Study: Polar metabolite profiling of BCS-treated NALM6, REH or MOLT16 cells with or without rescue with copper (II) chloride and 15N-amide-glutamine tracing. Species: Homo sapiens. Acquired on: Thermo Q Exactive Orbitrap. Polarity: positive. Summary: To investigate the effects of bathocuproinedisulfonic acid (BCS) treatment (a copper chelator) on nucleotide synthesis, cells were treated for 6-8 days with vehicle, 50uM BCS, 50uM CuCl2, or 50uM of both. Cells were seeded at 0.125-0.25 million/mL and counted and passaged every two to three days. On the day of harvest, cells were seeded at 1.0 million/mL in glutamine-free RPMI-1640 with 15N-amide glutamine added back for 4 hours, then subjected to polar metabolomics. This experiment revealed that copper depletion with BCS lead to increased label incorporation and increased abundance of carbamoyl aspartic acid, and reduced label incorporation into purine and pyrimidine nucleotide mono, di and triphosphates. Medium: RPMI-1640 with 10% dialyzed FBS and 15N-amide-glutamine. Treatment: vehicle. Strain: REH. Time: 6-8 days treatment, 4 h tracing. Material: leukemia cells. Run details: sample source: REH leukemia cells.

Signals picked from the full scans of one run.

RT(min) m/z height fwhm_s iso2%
11.04 397.124 1.7e5 18 -
11.04 421.108 1.4e5 18 -
11.04 451.119 1.1e5 28 -
11.04 184.082 1.0e5 29 -
11.04 186.017 9.9e4 10 -
11.04 259.044 7.0e4 27 -
11.04 238.055 6.7e4 9 -
11.04 159.158 6.7e4 68 -
11.04 198.040 6.6e4 19 -
11.04 254.066 6.5e4 12 -
11.06 348.055 8.4e5 15 -
11.06 308.097 6.9e5 25 -
11.06 379.114 1.1e5 12 -
11.06 164.128 8.5e4 35 -
11.06 245.065 8.4e4 15 -
11.06 367.003 8.0e4 21 -
11.06 393.289 7.0e4 489 -
11.06 708.507 6.7e4 27 -
11.06 170.045 6.6e4 9 -
11.08 320.060 5.5e5 28 -
11.08 275.039 4.0e5 16 -
11.08 282.081 2.2e5 29 -
11.08 139.018 2.0e5 22 -
11.08 629.941 1.9e5 16 -
11.08 292.065 1.8e5 58 -
11.08 548.995 1.6e5 15 -
11.08 335.059 1.5e5 19 -
11.08 454.997 1.1e5 12 -
11.08 341.089 1.0e5 25 -
11.08 219.050 7.9e4 9 -
11.08 507.963 7.8e4 7 -
11.08 169.013 7.5e4 10 -
11.08 186.040 6.7e4 12 -
11.11 304.065 5.6e5 19 -
11.11 533.965 5.4e5 16 -
11.11 574.989 3.8e5 15 -
11.11 180.051 3.3e5 15 -
11.11 746.096 2.8e5 15 -
11.11 97.029 2.3e5 15 -
11.11 627.946 1.9e5 19 -
11.11 553.945 1.8e5 18 -
11.11 97.027 1.6e5 18 -
11.11 551.954 1.5e5 25 -
11.11 753.965 1.3e5 16 -
11.11 97.991 1.1e5 29 -
11.11 396.093 1.1e5 55 -
11.11 755.959 1.1e5 22 -
11.11 241.067 1.1e5 9 -
11.11 426.067 1.1e5 22 -
11.11 216.050 1.0e5 29 -
11.11 589.042 9.8e4 15 -
11.11 82.220 9.2e4 10 -
11.11 525.031 8.9e4 12 -
11.11 569.962 8.9e4 19 -
11.11 196.061 7.3e4 16 -
11.11 439.019 7.2e4 19 -
11.13 423.032 7.3e5 16 -
11.13 584.088 7.1e5 15 -
11.13 589.009 6.1e5 15 87
11.13 252.071 3.9e5 18 -
11.13 422.035 2.9e5 15 -
11.13 590.041 2.5e5 21 -
11.13 547.001 2.1e5 16 -
11.13 191.019 1.8e5 15 -
11.13 200.041 1.6e5 16 -
11.13 216.018 1.2e5 16 -
11.13 81.999 1.1e5 13 -
11.13 379.021 8.4e4 15 -
11.13 135.040 7.2e4 47 -
11.13 171.040 6.5e4 10 -
11.16 191.067 7.7e5 19 -
11.16 759.969 3.2e5 21 84
11.16 222.061 2.3e5 26 -
11.16 370.096 2.0e5 34 -
11.16 165.051 1.9e5 18 -
11.16 568.058 1.7e5 15 -
11.16 476.102 1.5e5 21 -
11.16 137.059 1.3e5 34 -
11.16 231.097 9.2e4 16 -
11.16 229.034 9.0e4 9 -
11.16 593.002 8.7e4 12 -
11.16 427.987 8.5e4 21 -
11.16 180.045 8.0e4 31 -
11.16 458.092 7.8e4 10 -
11.16 398.091 6.8e4 31 -
11.18 348.091 2.0e5 25 -
11.18 261.060 2.0e5 19 -
11.18 279.070 1.1e5 23 -
11.18 233.015 9.8e4 31 -
11.18 328.086 7.9e4 15 -
11.18 394.096 6.7e4 15 -
11.18 379.097 6.6e4 15 -
11.21 340.086 8.3e5 28 -
11.21 246.985 6.5e5 46 -
11.21 348.069 4.8e5 24 71
11.21 314.107 4.1e5 21 -
11.21 277.066 2.7e5 22 -
11.21 258.060 2.3e5 23 -
11.21 287.039 1.6e5 16 -
11.21 268.066 1.4e5 13 -
